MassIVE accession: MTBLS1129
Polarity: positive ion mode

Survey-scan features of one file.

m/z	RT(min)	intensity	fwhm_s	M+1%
922.618	3.39	1.3e4	3	-
922.506	3.39	1.2e4	4	-
922.394	3.39	1.0e4	4	91
720.334	3.39	9.4e3	2	73
528.457	3.39	7.1e3	2	-
537.796	3.39	6.2e3	2	-
701.364	3.40	2.3e4	2	79
830.454	3.40	1.9e4	4	-
480.562	3.40	1.6e4	2	82
755.240	3.40	9.8e3	3	-
922.839	3.40	7.9e3	4	-
969.136	3.41	1.8e4	2	165
655.339	3.41	1.2e4	3	45
737.333	3.41	6.1e3	3	-
614.759	3.41	5.9e3	2	-
736.843	3.41	1.5e4	2	-
595.785	3.41	6.4e3	2	75
727.603	3.41	6.4e3	2	-
589.678	3.41	5.8e3	2	-
727.351	3.41	5.6e3	2	66
584.346	3.41	5.2e3	2	-
397.708	3.42	7.7e3	2	40
736.589	3.42	7.6e3	2	146
991.571	3.42	7.3e3	3	-
406.714	3.42	7.2e3	2	-
425.684	3.42	1.9e4	2	53
388.193	3.42	1.8e4	2	49
542.720	3.42	9.0e3	2	50
203.063	3.43	1.3e4	3	-
830.762	3.43	7.4e3	2	-
525.794	3.43	2.0e4	2	57
873.941	3.43	1.2e4	2	48
637.867	3.44	1.7e4	2	36
595.613	3.44	6.2e3	2	85
708.294	3.44	6.2e3	2	73
580.315	3.44	5.3e3	1	65
707.946	3.44	6.3e3	2	-
646.319	3.44	5.8e3	2	-
789.439	3.44	5.6e3	2	-
444.260	3.45	1.1e4	2	28
255.942	3.45	9.6e3	3	-
691.360	3.45	9.5e3	2	93
522.810	3.46	6.7e3	2	59
864.820	3.46	8.4e3	3	-
716.377	3.46	5.1e3	2	86
720.689	3.47	1.2e4	4	105
864.616	3.47	6.6e3	5	-
865.217	3.47	5.4e3	2	-
573.278	3.47	9.1e3	2	51
721.181	3.47	8.6e3	3	-
395.171	3.47	7.1e3	2	60
600.303	3.47	6.2e3	2	-
865.013	3.47	6.2e3	3	-
720.677	3.48	1.2e4	3	108
644.341	3.48	9.4e3	2	-
304.248	3.48	9.3e3	2	-
663.317	3.48	5.7e3	2	60
682.694	3.48	6.6e3	2	105
442.546	3.48	6.3e3	2	-
789.421	3.49	1.1e4	2	-
672.325	3.49	5.1e3	1	48
414.186	3.49	1.6e4	2	-
516.339	3.49	1.5e4	2	29
720.368	3.49	1.1e4	2	-
719.876	3.50	1.0e4	2	-
331.208	3.50	8.7e3	4	-
730.844	3.50	5.9e3	2	-
316.054	3.52	1.8e4	1	-
188.919	3.52	1.5e4	1	-
151.034	3.52	1.0e4	3	-
273.953	3.52	7.5e3	26	-
733.790	3.52	9.5e3	2	-
733.384	3.52	5.7e3	3	-
690.047	3.53	9.7e3	4	-
689.874	3.53	8.9e3	4	56
623.122	3.53	1.1e4	2	-
778.651	3.53	7.5e3	2	-
622.725	3.53	6.7e3	2	-
778.412	3.53	6.5e3	2	65
623.320	3.53	6.4e3	2	-
696.828	3.53	5.7e3	3	-
557.472	3.54	1.0e4	2	-
696.587	3.54	8.1e3	4	-
557.673	3.54	6.7e3	3	-
543.779	3.54	7.8e3	2	82
696.334	3.54	6.0e3	3	107
557.270	3.54	5.1e3	2	-
637.742	3.55	1.3e4	3	-
637.947	3.55	1.1e4	2	-
551.785	3.55	1.1e4	2	57
544.028	3.55	9.0e3	2	-
638.142	3.55	6.8e3	2	-
796.921	3.55	6.6e3	1	-
724.698	3.55	6.4e3	2	116
719.375	3.55	5.4e3	2	137
661.371	3.55	5.3e3	3	-
255.945	3.56	1.2e4	37	-
614.002	3.56	9.7e3	3	113
631.316	3.56	6.8e3	3	-
942.466	3.56	5.7e3	3	90
590.077	3.56	1.3e4	2	-
920.487	3.56	1.0e4	3	136
626.647	3.56	8.5e3	3	99
797.906	3.56	7.0e3	3	-
921.317	3.56	6.7e3	2	93
590.286	3.57	1.4e4	2	-
737.352	3.57	1.4e4	2	53
589.879	3.57	9.3e3	2	-
635.981	3.57	9.2e3	3	117
470.237	3.57	5.8e3	2	54
590.086	3.57	1.4e4	3	-
737.598	3.57	1.0e4	2	-
590.484	3.57	7.9e3	3	-
737.097	3.58	6.8e3	2	63
806.406	3.58	5.9e3	2	144
476.334	3.59	1.1e4	2	-
939.986	3.60	7.7e3	2	48
940.476	3.60	7.3e3	2	-
695.883	3.60	2.4e4	2	76
476.908	3.60	1.5e4	2	70
706.875	3.60	1.3e4	2	37
714.855	3.60	1.0e4	2	88
613.340	3.61	6.7e3	2	79
894.899	3.61	1.1e4	2	-
825.444	3.61	9.4e3	3	34
894.650	3.61	8.6e3	2	85
236.168	3.61	5.2e3	8	-
149.060	3.62	1.5e4	2	-
646.576	3.63	2.6e4	2	62
646.326	3.63	1.7e4	2	119
861.433	3.63	6.7e3	2	153
272.936	3.64	8.1e3	7	-
661.315	3.64	6.0e3	3	-
236.999	3.64	5.6e3	13	-
456.189	3.64	7.0e3	2	43
943.459	3.65	5.8e3	2	57
218.151	3.65	5.1e3	11	-
718.681	3.67	1.3e4	3	136
709.349	3.67	9.8e3	3	113
696.698	3.68	1.6e4	2	122
718.687	3.68	1.3e4	3	138
711.394	3.68	1.0e4	2	87
532.517	3.68	8.9e3	3	-
532.264	3.68	8.6e3	3	73
711.691	3.68	5.2e3	3	-
704.028	3.68	5.6e3	3	158
672.107	3.71	8.6e3	2	41
672.356	3.71	7.2e3	2	-
781.884	3.71	6.9e3	2	-
671.854	3.71	5.3e3	2	-
857.464	3.72	1.5e4	2	148
643.604	3.72	7.1e3	2	48
652.836	3.72	5.8e3	2	101
653.088	3.73	7.0e3	2	-
810.422	3.74	8.6e3	2	80
255.942	3.76	1.0e4	3	-
989.511	3.77	2.0e4	2	118
761.914	3.77	1.3e4	2	46
761.743	3.77	1.1e4	2	117
660.017	3.77	1.0e4	2	101
914.291	3.77	1.0e4	2	-
762.240	3.77	8.1e3	3	-
646.828	3.77	7.8e3	3	47
914.495	3.77	7.6e3	2	-
672.665	3.77	7.3e3	2	105
647.067	3.77	6.3e3	3	-
505.000	3.77	6.2e3	3	-
914.094	3.78	1.1e4	2	-
913.890	3.78	9.5e3	2	-
646.818	3.78	8.0e3	3	46
762.255	3.78	7.9e3	3	-
861.749	3.78	7.8e3	3	148
504.747	3.78	6.6e3	2	68
237.002	3.78	5.3e3	3	-
204.175	3.82	5.1e3	2	-
363.214	3.83	7.4e3	2	-
785.046	3.84	8.3e3	2	129
361.200	3.85	1.2e4	2	-
393.224	3.87	1.6e4	3	-
353.231	3.87	8.8e3	3	-
805.429	3.89	6.6e3	2	61
806.092	3.89	6.3e3	2	-
272.936	3.89	6.5e3	3	-
786.423	3.90	5.2e3	3	-
786.591	3.91	5.3e3	5	-
760.593	3.94	6.0e3	2	-
785.420	3.94	5.3e3	4	-
908.985	3.94	5.4e3	1	-
726.979	4.00	1.0e4	3	-
726.781	4.00	1.1e4	2	-
727.182	4.01	8.6e3	2	-
727.374	4.01	5.9e3	3	-
726.579	4.01	5.7e3	4	63
316.054	4.01	1.8e4	2	-
188.918	4.01	1.5e4	2	-
393.225	4.02	1.0e4	4	-
709.783	4.04	6.3e3	2	-
690.818	4.05	6.0e3	3	-
462.269	4.07	1.1e4	3	-
554.246	4.07	9.9e3	3	30
